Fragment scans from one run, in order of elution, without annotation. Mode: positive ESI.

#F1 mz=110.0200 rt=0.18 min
[69.9344] 7
[72.9374] 9
[77.9990] 10
[87.0041] 100
[90.9477] 5
[96.0093] 8

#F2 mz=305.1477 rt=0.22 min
[106.9503] 16
[122.9243] 100
[169.9860] 17
[191.0763] 28
[207.1101] 5
[236.9048] 15
[237.0706] 41
[278.0212] 5

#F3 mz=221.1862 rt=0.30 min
[86.0965] 3
[104.1070] 2
[162.9560] 2
[195.9360] 18
[197.9518] 100
[198.9523] 2
[213.9468] 6
[215.9626] 43

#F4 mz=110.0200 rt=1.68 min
[69.9343] 9
[72.9374] 8
[77.9990] 11
[87.0041] 100
[88.0040] 5
[90.9476] 3
[96.0093] 8

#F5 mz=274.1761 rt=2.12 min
[90.0549] 11
[132.0767] 100
[234.1285] 4
[274.1761] 29

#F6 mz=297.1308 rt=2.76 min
[57.0419] 5
[62.0249] 4
[70.0652] 6
[71.9906] 6
[84.9599] 13
[232.9282] 13
[297.1299] 100

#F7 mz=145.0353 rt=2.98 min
[84.9598] 10
[97.0076] 7
[104.0084] 4
[117.0697] 3
[118.0651] 13
[121.9662] 5
[122.0192] 100

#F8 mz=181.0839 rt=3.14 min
[56.9653] 7
[57.9352] 4
[98.9614] 3
[107.0491] 3
[116.9719] 100
[121.0646] 3
[135.0804] 3
[139.9877] 24
[140.0686] 4
[140.9513] 11
[148.9617] 14
[171.9771] 3
[181.0867] 4

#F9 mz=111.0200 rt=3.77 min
[55.0548] 6
[55.9348] 6
[56.9653] 3
[69.9343] 29
[70.9421] 23
[70.9582] 47
[78.9992] 2
[83.0491] 3
[87.0041] 22
[88.0043] 100
[88.9524] 10
[88.9684] 16
[89.0019] 17
[93.0699] 2
[97.0095] 45
[98.0072] 8

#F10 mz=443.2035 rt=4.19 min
[91.9135] 13
[232.0382] 9
[269.3186] 8
[271.1963] 8
[273.3373] 7
[443.2029] 100

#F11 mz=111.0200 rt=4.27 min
[55.0547] 4
[55.9348] 5
[69.9343] 24
[70.9421] 20
[70.9581] 45
[87.0041] 24
[88.0043] 100
[88.9523] 9
[88.9684] 10
[89.0019] 19
[97.0095] 50
[98.0071] 6

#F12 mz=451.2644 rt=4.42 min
[91.9126] 17
[139.9400] 8
[175.9808] 8
[210.0526] 8
[255.1323] 8
[292.1836] 9
[451.2677] 100

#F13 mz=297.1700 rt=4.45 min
[65.9802] 39
[91.9130] 79
[233.9009] 100

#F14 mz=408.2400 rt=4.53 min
[110.0555] 8
[135.0449] 7
[214.1836] 8
[366.2720] 8
[408.2436] 100

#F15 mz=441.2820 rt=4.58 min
[61.9392] 1
[81.9822] 1
[97.0261] 2
[113.0212] 2
[156.0396] 3
[169.0471] 12
[183.0630] 2
[188.0289] 2
[210.0466] 2
[255.1214] 2
[269.1373] 5
[302.1834] 2
[323.1468] 24
[324.1500] 2
[353.1579] 17
[441.2850] 100

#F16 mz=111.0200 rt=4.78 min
[55.0547] 4
[55.9349] 5
[69.9343] 24
[70.9421] 27
[70.9581] 35
[72.9374] 4
[77.9989] 9
[78.9991] 3
[87.0041] 67
[88.0043] 100
[88.9524] 11
[88.9684] 12
[89.0020] 15
[90.9478] 3
[96.0093] 4
[97.0095] 38
[98.0072] 9

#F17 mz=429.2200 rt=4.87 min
[71.9257] 3
[91.9130] 8
[125.0973] 4
[267.7861] 4
[276.2318] 8
[368.2785] 6
[411.2196] 5
[429.2246] 100

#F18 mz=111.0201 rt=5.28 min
[55.0547] 3
[55.9348] 3
[69.9343] 12
[70.9421] 28
[70.9581] 24
[72.9373] 4
[77.9989] 14
[78.9990] 3
[83.0493] 2
[87.0041] 79
[88.0043] 100
[88.9525] 8
[88.9685] 8
[89.0019] 17
[90.9478] 3
[96.0094] 6
[97.0095] 41
[98.0072] 7

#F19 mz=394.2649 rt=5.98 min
[94.0753] 5
[273.3186] 6
[394.2649] 100

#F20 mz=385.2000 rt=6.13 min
[54.0579] 5
[56.0213] 6
[75.1075] 6
[78.9936] 6
[79.0088] 6
[81.0703] 8
[91.9119] 10
[134.0784] 7
[227.9623] 8
[265.0410] 8
[385.1968] 100

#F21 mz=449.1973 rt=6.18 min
[75.0079] 5
[91.9101] 8
[121.9877] 4
[136.9312] 25
[154.9418] 53
[172.9520] 82
[185.0432] 5
[190.9632] 11
[210.9677] 44
[228.9785] 37
[246.9894] 7
[431.1841] 7
[449.1960] 100

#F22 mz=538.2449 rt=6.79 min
[163.9741] 6
[213.9408] 25
[215.9575] 38
[228.9408] 10
[269.9681] 11
[271.9825] 100
[383.1776] 8
[467.9473] 7

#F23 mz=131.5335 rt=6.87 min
[57.9353] 6
[71.9296] 11
[72.9374] 11
[87.0042] 6
[88.0043] 100
[89.0020] 25
[89.9399] 14
[90.9031] 4
[90.9477] 4
[91.0544] 5
[97.0096] 45
[98.0073] 13
[107.9504] 12
[113.9637] 6
[115.9641] 20
[116.9720] 11
[117.9596] 5
[125.9610] 13

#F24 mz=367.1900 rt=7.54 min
[116.9719] 51
[116.9847] 22
[131.0002] 21
[145.0158] 11
[157.0156] 10
[158.9943] 33
[173.0107] 60
[174.9900] 68
[177.0053] 37
[185.0108] 11
[187.0267] 11
[189.0059] 63
[191.0221] 9
[203.0216] 18
[217.0376] 9
[285.1361] 19
[303.1464] 100
[321.1579] 57

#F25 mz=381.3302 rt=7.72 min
[55.9300] 4
[129.0477] 24
[131.0275] 4
[145.0428] 25
[236.2744] 4
[381.3300] 100

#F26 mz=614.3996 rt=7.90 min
[55.9349] 16
[72.9374] 10
[90.9479] 7
[91.9101] 5
[190.9741] 4
[213.2685] 4
[219.9820] 4
[264.0831] 5
[264.2678] 4
[275.0733] 8
[277.0905] 6
[278.0944] 8
[295.0990] 6
[330.1294] 7
[332.1439] 7
[334.1590] 100
[335.1643] 7
[442.4062] 4

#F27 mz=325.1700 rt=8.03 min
[51.0801] 5
[116.9721] 13
[185.0109] 9
[189.0060] 12
[210.8846] 8
[233.9001] 84
[238.8797] 28
[243.8850] 26
[250.2925] 8
[261.8944] 100
[317.8756] 8
[325.1654] 8

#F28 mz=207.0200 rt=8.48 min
[115.9641] 100
[116.9724] 5
[133.9746] 25
[156.9907] 4
[165.9912] 7
[184.0016] 11

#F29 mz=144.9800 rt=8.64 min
[62.9295] 20
[103.9555] 13
[120.9649] 5
[121.9661] 100
[144.9821] 4

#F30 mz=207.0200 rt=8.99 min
[113.9636] 3
[115.9640] 100
[116.9725] 4
[133.9745] 27
[156.9906] 3
[165.9908] 7
[184.0015] 11

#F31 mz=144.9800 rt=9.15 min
[62.9294] 21
[103.9555] 13
[120.9649] 4
[121.9661] 100
[144.9821] 3

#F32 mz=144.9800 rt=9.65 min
[62.9294] 21
[103.9556] 13
[120.9648] 4
[121.9661] 100
[144.9822] 4

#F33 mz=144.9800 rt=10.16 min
[62.9295] 21
[103.9555] 13
[121.9661] 100
[144.9822] 4

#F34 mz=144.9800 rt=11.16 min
[62.9294] 22
[103.9556] 11
[121.9661] 100
[144.9820] 3

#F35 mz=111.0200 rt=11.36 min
[70.0655] 100
[71.2079] 20
[81.2112] 19
[104.6003] 20

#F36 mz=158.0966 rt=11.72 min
[81.1077] 4
[90.9766] 43
[100.9582] 3
[102.0912] 8
[117.9595] 22
[135.9814] 5
[150.1982] 3
[158.0963] 100

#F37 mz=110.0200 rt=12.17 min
[68.9629] 4
[69.9343] 29
[70.9421] 4
[72.9374] 6
[77.9989] 17
[86.0065] 2
[87.0041] 100
[88.0042] 7
[90.9477] 3
[96.0093] 8
[97.0095] 3

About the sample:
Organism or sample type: Mus musculus
Instrument: Q Exactive
Material: uterus
Sex: female
Method: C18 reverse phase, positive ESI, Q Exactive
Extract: methanol-water (1:1)
Data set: ABX 3D Mouse Plates 17-21
